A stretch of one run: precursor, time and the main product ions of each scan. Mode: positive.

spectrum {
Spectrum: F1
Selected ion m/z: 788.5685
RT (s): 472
m/z	height
101.8635	33
153.1668	30
177.1114	33
242.8507	45
266.1742	40
282.8218	35
324.7933	39
341.0533	39
341.3984	27
436.9893	29
438.8364	35
476.7568	27
483.7534	40
555.7589	43
570.6005	27
682.7188	40
734.8634	31
772.5295	31
773.6018	27
784.3325	44
786.4328	34
788.5662	100
}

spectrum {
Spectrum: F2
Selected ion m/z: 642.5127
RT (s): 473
m/z	height
133.0855	47
137.0143	63
166.0996	46
177.1111	74
179.9083	34
185.1293	54
205.0199	37
226.9543	38
263.9313	33
269.2839	33
342.0379	42
415.2537	51
416.2427	55
427.1629	38
478.1642	39
524.0057	35
540.6967	36
577.0914	36
614.3119	37
625.0605	35
625.5427	64
642.5195	100
}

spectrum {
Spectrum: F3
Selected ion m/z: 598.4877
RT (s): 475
m/z	height
89.0569	33
107.9696	40
133.0819	29
149.0733	31
177.1142	60
221.1457	25
239.1532	25
246.8539	30
250.1727	32
265.1727	35
284.8176	33
309.2657	34
343.3256	34
353.2198	25
365.7140	25
371.3737	40
393.0822	27
508.0823	29
574.3052	25
581.4647	47
583.4669	23
598.4915	100
}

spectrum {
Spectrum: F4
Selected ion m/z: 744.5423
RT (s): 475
m/z	height
117.0885	55
132.9859	52
216.0258	44
301.2184	57
315.1528	31
321.8796	29
353.2198	25
455.3423	35
507.1551	45
672.5700	33
679.3149	34
680.3360	44
690.8924	29
699.2993	28
705.3210	20
705.3896	25
709.4504	26
725.0820	26
725.5638	50
726.5602	65
742.3997	29
744.5421	100
}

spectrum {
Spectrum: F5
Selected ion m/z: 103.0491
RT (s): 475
m/z	height
97.0265	100
103.0494	54
}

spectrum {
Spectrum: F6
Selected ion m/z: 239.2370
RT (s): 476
m/z	height
84.0854	100
85.0965	30
86.1045	52
90.9713	41
95.0840	45
96.0869	69
109.0970	32
115.9640	36
117.9549	27
123.1142	41
156.9954	44
179.2128	60
197.1381	42
}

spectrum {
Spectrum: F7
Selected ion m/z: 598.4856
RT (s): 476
m/z	height
117.0520	29
177.1324	30
212.0471	27
226.9483	32
318.8054	19
327.0971	27
327.1978	25
343.3181	25
359.2456	24
401.1040	25
446.2590	21
482.8570	22
486.9149	22
537.4282	22
540.3032	18
560.0312	22
579.6677	27
581.4579	50
584.4688	20
596.4729	34
596.5894	27
598.4928	100
}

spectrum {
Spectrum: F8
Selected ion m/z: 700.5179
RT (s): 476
m/z	height
133.0890	28
135.1010	21
238.8704	19
252.8905	20
302.2163	20
309.2831	19
321.1488	26
367.1638	26
375.8849	16
411.1032	23
464.1314	20
497.0345	27
519.8133	17
527.3233	20
599.0927	33
630.2694	15
643.4435	22
657.4877	24
675.3052	25
693.8583	13
695.0003	13
700.5117	100
}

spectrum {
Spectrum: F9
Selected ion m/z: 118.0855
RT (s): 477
m/z	height
80.9845	26
99.5155	5
115.9640	17
118.0863	100
}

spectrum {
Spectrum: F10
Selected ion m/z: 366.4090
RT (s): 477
m/z	height
92.0058	6
145.0379	31
151.0997	84
184.8913	64
195.1254	54
280.1569	6
293.2808	40
297.2708	53
311.2093	45
313.8557	27
340.2423	65
344.0408	38
364.0017	17
364.4039	12
366.4083	100
}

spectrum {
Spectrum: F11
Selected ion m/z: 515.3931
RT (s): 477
m/z	height
170.8369	8
183.9895	7
211.7608	4
220.0121	5
258.0157	10
258.7092	10
284.1741	5
331.3176	5
360.7208	8
378.8125	5
412.1805	9
452.8560	3
463.2928	7
494.4235	6
495.4230	8
497.3364	9
511.7773	3
512.4498	7
515.3920	100
}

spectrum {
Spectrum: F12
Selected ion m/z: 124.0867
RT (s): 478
m/z	height
105.9589	29
124.0864	100
}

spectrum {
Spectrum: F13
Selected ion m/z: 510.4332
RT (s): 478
m/z	height
89.0608	18
90.9752	19
117.0929	27
127.1549	28
133.0869	76
133.1052	25
162.9098	23
177.1107	33
246.9323	21
283.1755	28
316.9732	25
330.0920	24
343.8233	25
387.3334	20
403.8323	19
452.9956	18
493.4103	100
493.8490	22
494.4172	66
495.3434	22
495.4121	19
510.4354	89
}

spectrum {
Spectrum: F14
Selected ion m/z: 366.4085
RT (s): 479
m/z	height
177.0162	7
239.8949	7
240.1721	6
260.8623	7
265.8953	6
277.1337	11
295.9525	7
319.9211	4
328.8218	6
332.3242	3
351.2873	8
351.8875	1
363.8272	9
364.3962	6
366.4112	100
}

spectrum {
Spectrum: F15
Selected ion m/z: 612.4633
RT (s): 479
m/z	height
99.0422	51
133.0845	57
140.0678	100
192.1653	45
195.1198	57
220.9331	54
241.0880	40
272.1294	51
285.2757	61
293.1718	91
357.0676	59
360.7547	85
403.3250	41
417.6999	71
421.8912	62
440.6872	56
487.3760	40
509.1452	67
523.4414	41
569.4850	57
585.4597	54
610.6905	42
}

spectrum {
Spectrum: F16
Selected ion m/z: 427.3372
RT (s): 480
m/z	height
80.9506	20
173.0160	11
177.8503	16
182.0907	26
184.8858	23
289.9978	30
290.2044	31
294.8762	33
302.8216	16
310.9497	34
324.3240	29
343.8564	24
344.1661	22
346.1938	21
378.8954	34
385.1767	21
385.4732	15
405.0596	13
410.3260	26
411.8374	24
425.7874	28
427.3407	100
}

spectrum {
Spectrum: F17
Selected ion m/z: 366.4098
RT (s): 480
m/z	height
97.0990	5
140.9065	4
175.1431	3
216.1427	1
255.9472	4
264.1410	4
267.1088	3
268.9966	3
278.8372	4
283.9527	1
294.1630	6
296.8593	5
301.2149	5
327.8238	9
341.9824	2
349.2445	4
364.4111	4
366.4091	100
}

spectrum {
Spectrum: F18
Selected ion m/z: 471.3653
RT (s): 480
m/z	height
80.9451	6
121.9896	10
132.0430	7
184.8830	8
193.9606	4
233.9280	4
261.9035	9
268.8564	5
271.8964	6
279.2257	7
301.2011	6
327.7878	8
332.8134	5
336.9279	6
409.8265	7
428.7787	4
434.2835	4
449.7768	6
451.4521	6
468.9880	5
469.3738	12
471.3655	100
}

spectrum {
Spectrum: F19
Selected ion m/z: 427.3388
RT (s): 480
m/z	height
168.0343	9
184.8830	8
197.1549	9
203.0206	11
223.9691	12
252.9031	8
259.7427	20
261.1865	8
267.1706	7
286.8443	10
302.8214	7
326.0014	1
329.8029	10
340.8290	8
359.7545	11
376.6677	10
409.0179	8
423.6853	10
425.0204	6
425.2991	9
425.3401	12
427.3393	100
}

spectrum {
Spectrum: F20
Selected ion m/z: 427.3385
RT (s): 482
m/z	height
80.9451	30
169.0459	41
184.8992	33
185.9820	24
205.0879	18
225.0145	5
245.8491	17
279.1425	25
280.8224	19
323.1004	25
324.7606	30
338.8096	13
357.8452	33
367.8459	26
371.1552	16
380.8227	17
393.2830	37
406.9218	19
425.2784	23
425.3358	26
427.3379	100
}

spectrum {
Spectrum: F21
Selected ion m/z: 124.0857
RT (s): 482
m/z	height
107.0584	27
124.0858	100
}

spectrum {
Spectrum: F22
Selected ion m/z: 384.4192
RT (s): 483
m/z	height
97.0971	20
109.1004	11
158.9654	6
229.9559	13
235.8934	17
248.7943	12
288.9762	8
311.1600	10
325.1263	13
340.6566	16
366.4025	12
380.2220	9
382.4009	43
382.4373	48
384.4197	100
}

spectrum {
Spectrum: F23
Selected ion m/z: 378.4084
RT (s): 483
m/z	height
162.9097	18
225.0564	10
242.8412	11
317.9187	8
338.1844	15
340.3925	16
340.8474	18
343.2078	14
346.7895	12
357.1894	13
360.8980	12
361.0151	3
361.2909	15
361.3174	12
373.8143	8
376.8608	19
378.4098	100
}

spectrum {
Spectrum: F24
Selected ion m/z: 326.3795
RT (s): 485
m/z	height
217.8824	21
218.0908	51
233.8965	31
242.9157	24
265.9504	25
281.9031	28
284.9286	44
322.8828	36
326.3767	100
}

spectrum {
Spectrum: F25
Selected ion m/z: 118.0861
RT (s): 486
m/z	height
117.9766	13
118.0860	100
118.1926	9
}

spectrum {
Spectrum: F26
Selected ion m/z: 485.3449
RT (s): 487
m/z	height
151.0825	36
189.0037	17
271.8343	27
331.0208	31
368.4283	49
369.4226	20
378.8123	19
415.7640	20
416.2790	18
417.2449	5
436.7938	19
437.2675	20
440.7998	24
485.3487	100
}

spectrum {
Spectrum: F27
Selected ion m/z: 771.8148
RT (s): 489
m/z	height
89.0569	4
147.0798	5
249.8645	7
302.8004	5
311.3140	6
341.2363	6
354.4012	5
366.2271	5
368.4253	100
369.4296	38
370.4302	4
371.4309	5
420.8785	5
507.9520	5
526.7708	4
552.4308	7
589.8201	5
596.7396	5
636.7989	4
681.5909	5
706.5618	5
771.8178	11
}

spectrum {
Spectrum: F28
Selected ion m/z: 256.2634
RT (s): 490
m/z	height
95.0238	27
104.0073	20
113.0285	28
115.9618	18
191.0148	30
193.1722	13
210.9917	22
215.1558	26
219.1751	33
233.8975	24
237.2140	23
237.8728	24
238.9041	20
251.9017	19
253.9030	18
254.2801	20
256.2623	100
}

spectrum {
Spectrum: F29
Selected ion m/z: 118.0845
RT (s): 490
m/z	height
108.0046	42
115.5234	3
118.0853	100
}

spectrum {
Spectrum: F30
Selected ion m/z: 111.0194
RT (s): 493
m/z	height
97.0187	100
100.0077	70
100.8846	41
103.1435	21
106.0181	79
}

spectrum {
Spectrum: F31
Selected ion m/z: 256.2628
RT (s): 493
m/z	height
111.1176	28
118.9697	22
171.1617	27
216.9823	13
233.9055	18
234.9873	23
237.2264	15
251.9159	19
256.2634	100
}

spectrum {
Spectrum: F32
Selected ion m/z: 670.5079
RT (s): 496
m/z	height
101.0924	21
117.0568	16
159.9947	19
161.1181	20
211.2402	20
256.9532	25
302.8282	21
343.3071	16
442.8011	28
458.7081	18
464.7655	19
494.1489	23
509.4184	19
509.8178	18
530.0521	24
558.7147	16
596.2058	26
598.6791	23
602.3328	29
655.4909	24
655.5283	27
670.5084	100
}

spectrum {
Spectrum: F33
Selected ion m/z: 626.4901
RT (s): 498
m/z	height
117.0928	71
133.0844	73
177.1270	54
190.9023	86
205.1078	63
249.1360	73
295.0910	63
299.1860	60
299.3029	56
343.2370	51
343.3254	45
346.7838	55
348.7207	55
371.2318	49
385.1762	53
440.7994	64
459.1040	74
474.6532	56
491.0778	51
562.6545	54
587.7219	55
609.4808	100
}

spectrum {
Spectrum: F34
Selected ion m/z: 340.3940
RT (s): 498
m/z	height
94.0479	1
139.9949	6
172.8435	1
184.8886	7
190.1836	1
204.7609	4
258.3160	2
271.8475	3
276.3268	2
284.1841	5
291.7915	3
297.8880	1
312.1464	3
316.1349	5
321.2596	2
336.6655	1
340.3944	100
}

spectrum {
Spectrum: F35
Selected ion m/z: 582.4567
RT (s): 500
m/z	height
125.1299	21
133.0847	23
182.8938	20
190.0193	20
202.0167	19
221.1480	36
239.1506	21
259.9355	29
271.2581	26
313.8172	27
327.2056	18
343.3261	21
346.7863	25
409.2760	23
421.3528	19
424.7097	20
432.7362	23
493.4077	21
524.5296	24
566.4785	24
569.7086	20
582.4576	100
}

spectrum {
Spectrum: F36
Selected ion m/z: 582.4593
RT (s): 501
m/z	height
82.9464	30
90.9752	17
111.1198	22
128.1499	22
133.0869	27
136.0757	18
250.9155	16
254.8514	20
256.8547	22
304.7967	20
360.3115	22
369.7972	31
421.3646	25
430.8852	19
452.7163	17
455.7754	17
473.2645	30
516.3296	18
533.6516	17
558.4850	19
566.6138	17
582.4554	100
}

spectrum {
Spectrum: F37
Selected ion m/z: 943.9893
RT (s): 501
m/z	height
221.1370	27
224.0377	26
298.8701	26
300.8012	19
329.8464	23
349.2745	19
368.4230	100
369.0904	27
371.2207	20
391.7986	20
419.7461	23
455.7457	22
476.3444	33
548.3647	19
566.6705	17
593.7043	23
615.2088	28
741.0954	27
770.6353	22
896.3046	22
903.4130	24
943.9874	40
}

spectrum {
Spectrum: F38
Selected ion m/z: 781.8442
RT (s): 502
m/z	height
141.0695	22
184.0731	22
229.9259	20
278.1075	22
279.2492	18
284.8178	17
308.0470	26
310.3646	22
331.6868	23
342.8508	17
368.4250	100
369.4289	50
374.8299	17
392.3182	23
413.1012	29
506.6766	21
544.7442	17
613.8732	29
621.1004	18
653.2642	18
698.0650	18
739.9215	19
}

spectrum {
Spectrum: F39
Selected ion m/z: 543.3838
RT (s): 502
m/z	height
184.8886	9
185.8874	10
194.0163	9
216.9328	12
250.8023	8
285.1838	10
303.8120	11
320.8393	9
369.8012	12
377.8845	15
384.8219	9
391.7476	8
407.1751	10
413.2872	13
419.1234	10
421.7648	8
494.4280	9
495.4010	8
504.6696	12
523.7328	8
541.4134	10
543.3870	100
}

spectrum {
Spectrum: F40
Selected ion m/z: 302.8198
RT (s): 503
m/z	height
85.1003	44
113.0625	100
148.1864	34
162.9073	37
205.8263	42
211.1249	9
220.8711	40
237.9008	37
242.8476	33
255.9062	37
263.2568	8
263.9281	20
265.0468	26
299.8884	35
301.2359	32
}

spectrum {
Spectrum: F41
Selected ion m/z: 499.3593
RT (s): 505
m/z	height
107.9635	9
162.9056	19
170.0220	6
184.8833	8
228.9022	7
303.8155	7
320.8643	8
324.8005	11
326.8136	5
332.8054	6
428.7628	11
433.7126	11
444.2628	11
452.3824	6
452.8181	10
479.7262	8
479.9178	5
481.3604	9
492.7100	14
496.5787	8
497.3853	7
499.3596	100
}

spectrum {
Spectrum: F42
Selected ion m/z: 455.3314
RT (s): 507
m/z	height
149.0588	12
184.8832	9
203.0491	15
226.9573	7
231.8743	11
324.8147	6
346.7934	3
353.8106	8
413.2628	9
416.7660	7
422.8431	16
431.7687	8
455.3333	100
}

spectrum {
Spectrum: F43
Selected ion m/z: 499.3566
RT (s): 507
m/z	height
90.9752	41
184.8913	81
226.9511	60
246.8666	69
272.8448	100
284.8279	45
292.9506	55
303.8326	60
333.1692	76
347.7936	56
388.8568	77
462.0698	19
471.7261	23
480.3358	71
496.3792	57
497.8419	37
}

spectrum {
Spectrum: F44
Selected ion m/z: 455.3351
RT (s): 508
m/z	height
184.8966	10
227.2328	8
239.1626	9
240.8534	9
256.8578	9
285.8117	9
290.9295	8
299.3445	11
324.8827	8
337.2310	7
369.0406	9
370.7765	6
382.0305	7
388.8567	9
407.3313	11
414.6703	7
415.4115	9
439.1610	10
441.1588	8
453.4737	9
453.8082	8
455.3314	100
}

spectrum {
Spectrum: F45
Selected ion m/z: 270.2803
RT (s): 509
m/z	height
111.1197	77
197.2304	84
205.0767	83
207.9106	9
222.9766	100
224.2341	31
247.8984	79
252.2619	73
262.0066	71
}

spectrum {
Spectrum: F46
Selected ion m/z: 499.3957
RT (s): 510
m/z	height
84.0162	100
133.0914	95
162.9022	78
190.8970	39
273.0977	73
273.9164	53
284.8279	74
285.8891	31
329.2402	72
350.7808	64
369.7858	58
379.2769	55
395.8186	61
416.0966	41
432.6904	50
432.9964	47
439.8989	55
444.7237	34
461.7793	64
478.9730	53
490.4575	31
497.3762	45
}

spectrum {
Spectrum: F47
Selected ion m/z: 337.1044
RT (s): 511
m/z	height
124.8498	34
184.8859	49
190.8998	34
195.9344	33
251.1707	42
257.2627	16
321.2133	12
326.2064	19
331.7013	30
337.1024	100
}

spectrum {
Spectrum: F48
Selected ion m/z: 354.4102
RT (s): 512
m/z	height
80.9488	7
99.0601	10
113.0773	10
131.0923	11
219.9916	7
249.2589	7
251.2717	6
311.1849	6
313.2925	9
313.3207	7
314.3033	7
319.9142	6
323.8196	6
331.3015	15
331.3503	7
332.3148	15
338.0678	7
338.3456	10
349.3044	7
350.3157	11
352.2794	9
354.4088	100
}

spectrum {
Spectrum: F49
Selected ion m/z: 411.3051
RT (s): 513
m/z	height
194.9034	32
216.9211	23
236.9727	23
279.8609	21
295.9698	15
354.3121	15
372.7431	18
386.8056	32
388.7904	36
390.2186	25
396.2738	27
409.4730	34
411.3046	100
}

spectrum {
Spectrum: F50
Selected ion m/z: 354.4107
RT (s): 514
m/z	height
82.9447	11
82.9574	5
117.0759	16
134.0521	9
158.9608	14
187.1013	5
199.1507	8
200.8544	8
220.9542	10
226.9547	6
271.8414	7
272.8782	8
315.1395	8
318.1144	7
331.3010	12
331.3234	16
333.8269	5
352.2201	8
354.4104	100
}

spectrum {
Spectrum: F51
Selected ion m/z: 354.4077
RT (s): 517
m/z	height
115.0560	18
149.1048	21
156.1854	14
177.1245	11
184.8857	14
191.9035	14
216.9179	19
226.9721	18
245.2231	11
251.2776	13
295.2756	21
299.1243	19
311.0092	5
312.3270	15
313.2957	15
314.2912	11
331.2986	15
332.3002	14
351.8463	8
354.4087	100
}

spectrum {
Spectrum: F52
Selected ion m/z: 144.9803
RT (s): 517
m/z	height
103.9588	28
121.9658	23
144.9825	100
}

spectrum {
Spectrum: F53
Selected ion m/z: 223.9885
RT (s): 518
m/z	height
82.9463	29
115.9641	50
121.1042	41
137.9628	43
140.9976	49
165.0992	31
181.0111	15
184.9912	39
200.9714	100
202.7998	14
204.0815	22
208.7857	5
223.9870	47
}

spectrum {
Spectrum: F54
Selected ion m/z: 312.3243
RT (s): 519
m/z	height
139.8420	13
142.9006	10
162.8997	19
184.8831	19
214.2211	20
220.8710	16
230.7466	23
235.2924	2
295.1699	12
312.3255	100
}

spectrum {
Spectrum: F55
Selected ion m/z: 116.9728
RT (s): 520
m/z	height
115.9644	100
116.9682	86
}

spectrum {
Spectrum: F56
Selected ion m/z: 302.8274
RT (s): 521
m/z	height
118.9547	49
162.9117	61
215.8976	30
228.8963	49
230.0014	5
239.8735	37
243.8835	38
256.9122	43
257.8914	44
261.9007	100
}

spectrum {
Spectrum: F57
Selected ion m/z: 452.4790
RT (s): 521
m/z	height
120.9819	62
158.9606	71
186.1315	42
190.0220	88
200.1926	34
201.9799	60
215.9998	89
216.9182	100
223.1520	35
252.9099	66
271.2580	66
282.8822	69
283.1230	55
284.9120	80
305.8043	75
365.7602	52
372.6818	46
404.9959	65
405.3561	43
412.1727	34
413.2656	75
442.7976	72
}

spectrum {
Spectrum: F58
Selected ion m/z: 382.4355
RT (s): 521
m/z	height
113.1323	30
214.0438	39
267.1060	26
325.8369	23
334.8152	34
359.1935	36
360.3549	39
382.4356	100
}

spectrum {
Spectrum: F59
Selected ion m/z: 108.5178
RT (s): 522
m/z	height
98.0023	100
108.5157	67
}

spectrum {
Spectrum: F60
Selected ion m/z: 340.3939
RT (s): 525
m/z	height
81.0724	5
83.0824	5
97.0660	4
99.1216	6
100.0759	4
121.0608	5
162.9090	5
167.8699	4
221.1789	4
224.9079	4
270.1169	4
274.9247	4
276.9854	4
280.0044	4
282.2710	4
293.1622	5
297.3091	4
304.3047	4
323.3287	6
338.2767	6
338.3451	8
340.3958	100
}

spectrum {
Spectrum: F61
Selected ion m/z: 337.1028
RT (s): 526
m/z	height
100.0719	100
110.1101	100
125.0967	76
142.1249	97
184.1760	90
254.2493	57
286.8586	95
319.9218	22
321.3137	90
335.1942	93
337.1013	76
}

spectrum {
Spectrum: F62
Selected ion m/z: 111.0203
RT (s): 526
m/z	height
84.9500	28
88.0030	74
97.0085	100
98.0048	40
100.0106	26
100.9606	8
106.0154	100
107.0134	36
108.9303	11
109.0174	37
111.0182	38
}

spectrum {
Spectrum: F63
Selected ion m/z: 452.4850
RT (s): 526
m/z	height
89.0589	27
97.1030	35
158.9706	28
169.0540	28
177.1088	42
200.2010	28
217.2140	45
269.8649	20
284.8214	12
284.8448	20
286.8104	21
340.9946	23
377.7184	19
389.1550	14
408.7572	18
413.8533	28
432.7154	16
433.3856	6
435.3370	36
449.7943	6
450.2919	22
452.4824	100
}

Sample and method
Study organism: Homo sapiens
Acquired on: maXis
Sample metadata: method: UPLC-Q-TOF maXis positive mode; material: personal beauty product
Project: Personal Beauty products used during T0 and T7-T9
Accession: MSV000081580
